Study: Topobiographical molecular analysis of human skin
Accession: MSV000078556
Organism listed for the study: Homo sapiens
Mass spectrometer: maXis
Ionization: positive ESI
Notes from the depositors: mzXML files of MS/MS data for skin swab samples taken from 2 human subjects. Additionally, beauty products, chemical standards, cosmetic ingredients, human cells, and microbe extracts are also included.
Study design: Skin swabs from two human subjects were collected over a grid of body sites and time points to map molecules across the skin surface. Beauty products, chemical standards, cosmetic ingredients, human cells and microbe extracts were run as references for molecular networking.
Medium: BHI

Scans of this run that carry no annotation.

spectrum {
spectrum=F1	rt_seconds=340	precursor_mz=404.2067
m/z	relative abundance
182.0699	30
265.1263	62
274.1329	1000
275.1375	37
306.1322	79
372.2085	108
372.7090	79
373.2130	33
395.7254	36
396.2181	39
}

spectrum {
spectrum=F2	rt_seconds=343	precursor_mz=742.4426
m/z	relative abundance
185.1278	173
283.1374	502
381.2100	245
381.7181	170
533.2808	189
549.3058	1000
550.3024	460
579.4519	186
647.3741	178
720.4214	261
739.4199	362
739.4548	295
740.4282	197
742.4402	314
}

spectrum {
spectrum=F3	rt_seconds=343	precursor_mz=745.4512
m/z	relative abundance
213.1111	117
335.1665	149
375.2344	232
490.2499	136
531.3015	183
532.3030	119
546.3069	194
549.3040	893
550.3111	186
644.3757	279
654.4984	121
675.9141	128
742.4482	156
745.4476	1000
}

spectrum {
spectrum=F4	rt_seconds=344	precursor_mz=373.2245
m/z	relative abundance
172.0922	94
186.0900	101
191.0879	88
195.0841	93
210.0935	88
221.0816	89
260.8888	98
266.1376	94
275.1500	1000
327.1912	93
349.7164	93
371.1646	154
371.3262	91
373.2191	351
}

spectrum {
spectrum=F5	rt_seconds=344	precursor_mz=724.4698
m/z	relative abundance
169.1359	189
256.1626	213
266.1502	117
282.2426	275
284.1649	203
310.2414	129
343.1984	1000
344.2039	166
381.2770	262
478.3280	115
509.3224	131
577.4001	198
578.3972	139
664.4314	265
}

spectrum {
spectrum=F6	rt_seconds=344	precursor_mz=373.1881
m/z	relative abundance
93.9974	140
179.0998	147
198.0986	145
214.0848	138
218.1372	167
223.1090	135
274.1297	170
275.1505	1000
276.1524	268
337.1593	194
347.8333	160
354.3436	145
356.3044	160
373.1898	671
}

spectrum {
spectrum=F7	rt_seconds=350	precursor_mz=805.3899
m/z	relative abundance
264.1063	214
306.1197	152
363.1397	363
417.1857	474
488.2219	147
545.2957	191
725.3937	241
726.4021	184
741.4488	205
759.3798	1000
759.8746	198
760.3772	462
761.3748	154
762.3500	152
}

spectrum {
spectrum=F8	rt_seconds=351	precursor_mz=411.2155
m/z	relative abundance
221.1260	136
225.1047	153
262.0881	109
264.0901	90
281.1404	1000
282.1399	152
283.1350	92
313.1393	335
330.7878	107
379.2133	144
379.7178	256
380.1974	473
382.1855	100
409.2354	98
}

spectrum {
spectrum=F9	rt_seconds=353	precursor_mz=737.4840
m/z	relative abundance
183.1516	472
220.1701	420
282.2451	606
298.1765	299
333.2519	542
357.2150	1000
358.2227	319
381.2765	484
564.4250	255
591.4198	406
678.4400	620
679.4200	264
679.4624	275
735.4437	261
}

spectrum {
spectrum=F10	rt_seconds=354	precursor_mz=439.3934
m/z	relative abundance
124.0209	106
181.9940	85
247.2449	83
265.2514	105
301.0519	95
316.7812	93
357.2173	83
371.2228	103
380.1941	86
380.3153	517
381.3228	150
387.7110	91
430.1194	88
439.3929	1000
}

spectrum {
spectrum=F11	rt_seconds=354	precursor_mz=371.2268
m/z	relative abundance
159.0832	130
187.1058	136
200.0770	141
264.1723	121
272.1207	119
274.1294	1000
275.1428	392
276.1523	123
298.0536	119
299.1947	184
300.2070	123
317.1696	119
355.1940	136
367.1796	119
}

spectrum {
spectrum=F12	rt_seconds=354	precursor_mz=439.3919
m/z	relative abundance
189.0506	33
194.0687	33
232.0770	33
265.2545	116
336.3272	56
353.3298	33
372.2198	31
380.3191	428
381.3276	82
391.0508	32
392.2119	36
395.4018	42
436.4410	31
439.3929	1000
}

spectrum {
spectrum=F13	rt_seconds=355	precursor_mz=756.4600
m/z	relative abundance
221.1733	126
282.1606	144
381.6957	150
387.2021	152
418.1714	128
563.3199	1000
564.3244	334
589.1970	126
604.3118	126
713.9626	168
715.2992	137
749.1761	135
753.4594	152
754.4420	155
}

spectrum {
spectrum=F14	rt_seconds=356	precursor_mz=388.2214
m/z	relative abundance
182.0959	40
192.0789	43
234.1106	56
257.1301	74
266.1351	51
272.1351	57
275.1435	42
281.1424	51
289.1305	63
290.1474	1000
291.1472	58
292.1468	61
380.7172	37
386.1994	76
}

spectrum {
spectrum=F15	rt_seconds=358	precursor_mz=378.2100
m/z	relative abundance
151.0886	133
165.0712	143
178.0950	216
213.2563	140
217.0979	138
218.0691	145
221.1075	161
231.1057	138
236.0417	135
282.1247	1000
282.1570	494
283.1397	461
376.1555	140
376.3345	161
}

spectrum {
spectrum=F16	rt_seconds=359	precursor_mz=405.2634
m/z	relative abundance
179.0172	129
197.0502	118
231.1144	120
264.1755	114
274.1313	295
276.0700	118
288.1011	118
291.6978	135
293.8997	114
297.1309	188
302.0846	135
367.1643	114
403.7178	114
405.2633	1000
}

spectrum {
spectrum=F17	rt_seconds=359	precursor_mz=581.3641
m/z	relative abundance
185.1007	260
281.0492	152
292.1770	155
340.7404	172
399.1670	155
410.8046	183
419.8039	150
433.9308	183
496.0977	150
525.1459	150
527.3085	177
539.2729	150
571.3035	152
581.3672	1000
}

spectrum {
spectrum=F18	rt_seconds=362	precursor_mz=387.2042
m/z	relative abundance
194.1950	32
197.0781	33
201.0910	32
224.0802	32
238.1316	32
289.1313	178
290.1451	209
291.1097	52
301.1920	38
302.1191	40
310.1308	41
320.1245	34
371.1040	33
387.2049	1000
}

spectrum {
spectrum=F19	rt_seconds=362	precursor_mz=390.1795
m/z	relative abundance
170.0787	202
194.1869	219
201.0109	225
281.1626	211
283.1403	199
289.1282	489
289.1651	270
290.0623	281
290.1473	638
301.1769	188
387.2055	716
387.7034	1000
388.2000	983
390.1801	534
}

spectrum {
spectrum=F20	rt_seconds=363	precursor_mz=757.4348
m/z	relative abundance
282.1172	69
282.1506	50
380.1994	51
389.2534	142
415.2442	51
460.2497	50
474.2560	61
561.2711	49
563.3037	62
589.2661	76
723.4445	50
754.9139	70
755.4144	55
757.4293	1000
}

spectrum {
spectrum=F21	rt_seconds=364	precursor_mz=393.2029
m/z	relative abundance
111.8476	166
128.0758	175
167.1244	172
240.0603	175
282.1216	183
297.1484	273
305.0925	169
313.1737	183
382.2166	172
390.1773	302
390.3475	189
391.1537	177
391.1839	200
393.2058	1000
}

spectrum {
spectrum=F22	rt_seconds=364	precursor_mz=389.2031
m/z	relative abundance
193.0974	106
210.0503	104
212.1221	106
225.0262	96
227.0566	99
282.1281	157
289.1314	623
290.1428	317
297.1376	98
298.1052	118
320.1292	194
356.8114	99
368.6826	99
387.2037	1000
}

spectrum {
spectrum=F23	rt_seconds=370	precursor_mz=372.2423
m/z	relative abundance
128.0196	417
188.1219	371
214.1110	510
220.0950	391
249.9515	364
255.0714	397
259.2431	450
266.1154	404
274.1345	788
274.1621	801
275.1329	1000
299.1087	364
354.0928	450
359.1595	364
}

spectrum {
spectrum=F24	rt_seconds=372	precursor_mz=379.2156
m/z	relative abundance
152.0804	114
226.1033	122
252.0957	106
272.1326	123
278.1198	89
281.1443	107
282.1218	313
282.1431	234
283.1302	113
284.1440	135
303.1329	79
328.6931	102
370.2118	95
379.2145	1000
}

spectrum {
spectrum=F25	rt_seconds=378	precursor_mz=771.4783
m/z	relative abundance
300.1346	262
382.1816	257
561.3405	267
579.2966	1000
580.2916	386
603.2726	337
626.3792	267
715.1290	307
729.4487	267
733.3645	267
739.5715	282
768.3837	272
769.4327	535
771.4891	431
}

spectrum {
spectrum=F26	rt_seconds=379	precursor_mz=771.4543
m/z	relative abundance
298.1258	463
318.0249	482
378.2917	463
396.2042	545
396.6834	555
526.2676	509
579.2885	918
626.2597	500
665.3760	491
686.8476	473
689.0177	491
709.3486	445
711.4107	482
769.4288	1000
}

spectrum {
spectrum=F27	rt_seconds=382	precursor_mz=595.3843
m/z	relative abundance
206.0770	96
234.0536	90
234.1023	96
253.1026	96
271.1550	88
316.1796	104
351.1685	96
388.2124	104
431.3329	107
451.3625	107
463.7551	90
514.2958	121
521.6014	113
595.3813	1000
}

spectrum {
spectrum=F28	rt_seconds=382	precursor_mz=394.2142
m/z	relative abundance
160.0655	115
188.0674	115
208.0460	117
234.0445	175
251.0722	139
271.1565	117
273.1152	127
278.1724	117
282.1237	202
298.1355	1000
299.1376	254
330.2888	121
333.0887	117
394.2119	655
}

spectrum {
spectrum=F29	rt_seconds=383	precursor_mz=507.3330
m/z	relative abundance
124.0121	97
155.0057	91
155.0676	170
194.9896	105
229.0329	101
248.8741	95
254.1225	105
336.9074	115
340.6596	128
379.2361	136
454.3293	115
485.1461	97
495.8763	109
507.3319	1000
}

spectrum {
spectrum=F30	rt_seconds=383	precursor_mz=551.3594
m/z	relative abundance
209.1692	165
274.1995	184
380.6822	151
387.7384	143
397.2065	143
403.2250	170
424.1796	143
442.2900	148
454.9782	151
460.1857	146
471.9805	148
485.9086	146
549.8129	154
551.3574	1000
}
